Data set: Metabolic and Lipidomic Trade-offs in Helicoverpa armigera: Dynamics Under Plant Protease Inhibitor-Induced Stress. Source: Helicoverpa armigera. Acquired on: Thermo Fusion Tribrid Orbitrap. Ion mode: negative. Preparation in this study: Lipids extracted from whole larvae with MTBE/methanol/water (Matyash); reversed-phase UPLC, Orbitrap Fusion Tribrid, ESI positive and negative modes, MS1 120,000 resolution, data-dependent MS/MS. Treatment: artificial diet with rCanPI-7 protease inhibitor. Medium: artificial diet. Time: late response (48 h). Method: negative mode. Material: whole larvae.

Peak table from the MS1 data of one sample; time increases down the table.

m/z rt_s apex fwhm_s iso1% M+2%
765.5789 652 3.4e4 11 49 -
770.5361 652 3.1e4 12 - -
887.5678 652 2.7e4 23 50 -
824.5490 652 2.4e4 20 - -
447.3855 652 1.4e4 14 - -
756.5650 652 1.3e4 11 - -
715.4737 654 1.0e5 12 22 -
715.5437 654 6.5e4 16 - -
605.5170 654 6.3e4 18 41 -
750.5290 654 3.6e4 12 45 72
798.4703 654 3.4e4 9 - -
777.5063 654 3.3e4 5 - -
691.5646 654 3.0e4 16 - -
844.4662 654 2.6e4 7 - -
698.5169 654 2.4e4 12 - -
665.5500 654 1.5e4 20 54 -
770.5166 654 1.5e4 11 - -
840.4554 654 1.5e4 9 - -
863.6990 654 1.5e4 27 - -
854.5206 654 1.3e4 9 - -
785.5736 656 8.6e4 11 - -
714.4540 656 3.6e4 12 - -
784.5524 656 3.3e4 18 38 -
715.4627 656 3.2e4 11 - -
708.8736 656 2.2e4 12 - -
814.4358 656 1.1e4 11 - -
714.5593 658 7.8e4 12 47 -
634.3340 658 6.8e4 12 - -
740.4658 658 4.2e4 14 - -
621.3064 658 2.9e4 11 40 47
792.5159 658 1.2e4 14 - -
527.3389 658 1.1e4 21 - -
747.6055 660 4.8e4 12 - -
875.5678 660 2.6e4 12 54 -
798.4852 660 2.0e4 11 68 74
870.4853 660 1.9e4 14 - -
810.5684 660 1.1e4 18 - -
741.4878 661 1.0e5 12 22 -
556.4966 661 9.8e4 12 52 13
737.5417 661 6.6e4 14 43 -
883.5412 661 4.5e4 14 60 -
844.5333 661 4.4e4 11 51 -
734.5801 661 3.9e4 9 - -
824.4859 661 3.5e4 16 - -
854.5634 661 3.4e4 14 - -
944.4878 661 2.4e4 11 58 -
840.5773 661 2.0e4 16 - -
740.6146 661 1.5e4 12 - -
623.5111 661 1.1e4 21 - -
847.5712 663 2.5e4 14 50 -
751.5474 663 1.5e4 9 - -
802.5085 665 6.2e4 20 - -
803.4942 665 2.0e4 18 - -
729.5533 665 1.4e4 11 - -
702.5104 667 7.5e4 16 46 -
200.6408 667 4.9e4 18 - -
837.5502 667 3.2e4 18 77 -
200.8903 667 2.0e4 18 - -
1182.7100 667 1.7e4 52 - -
200.7670 667 1.5e4 12 - -
639.4324 668 7.6e4 18 44 -
802.4837 668 2.0e4 14 - -
203.9827 668 1.6e4 7 - -
803.5196 670 8.9e4 18 - -
203.8553 670 3.4e4 12 - -
397.3698 670 2.2e4 30 29 -
570.4679 670 2.0e4 27 - -
603.4655 670 1.9e4 12 50 -
552.5018 670 1.7e4 23 - -
828.4830 670 1.3e4 16 - -
802.4722 670 1.3e4 14 - -
534.4906 670 1.1e4 11 - -
200.8932 670 1.0e4 18 - -
802.4960 672 3.4e4 18 - -
829.5053 672 2.8e4 14 - -
710.5144 672 2.7e4 16 68 -
799.5641 672 2.7e4 18 - -
207.2707 672 2.5e4 16 - -
200.6438 672 2.2e4 20 17 -
203.9769 672 1.7e4 12 - -
501.4538 672 1.5e4 16 - -
795.8572 672 1.3e4 18 - -
810.3721 672 1.0e4 14 - -
770.5813 674 9.6e4 14 59 16
207.1448 674 6.4e4 20 - -
1181.7069 674 2.9e4 48 - -
912.5394 674 2.4e4 21 - -
821.5473 674 2.2e4 14 - -
674.4880 674 2.0e4 23 - -
934.6510 674 1.7e4 14 74 -
835.7129 674 1.5e4 21 69 -
758.5813 674 1.4e4 14 - -
207.3971 674 1.2e4 20 - -
623.4908 674 1.1e4 14 - -
828.5217 675 7.4e4 18 55 -
207.3940 675 2.6e4 23 - -
860.5221 675 2.3e4 23 61 -
828.6662 675 1.9e4 21 - -
717.5786 675 1.3e4 25 53 -
420.2515 675 1.1e4 77 - -
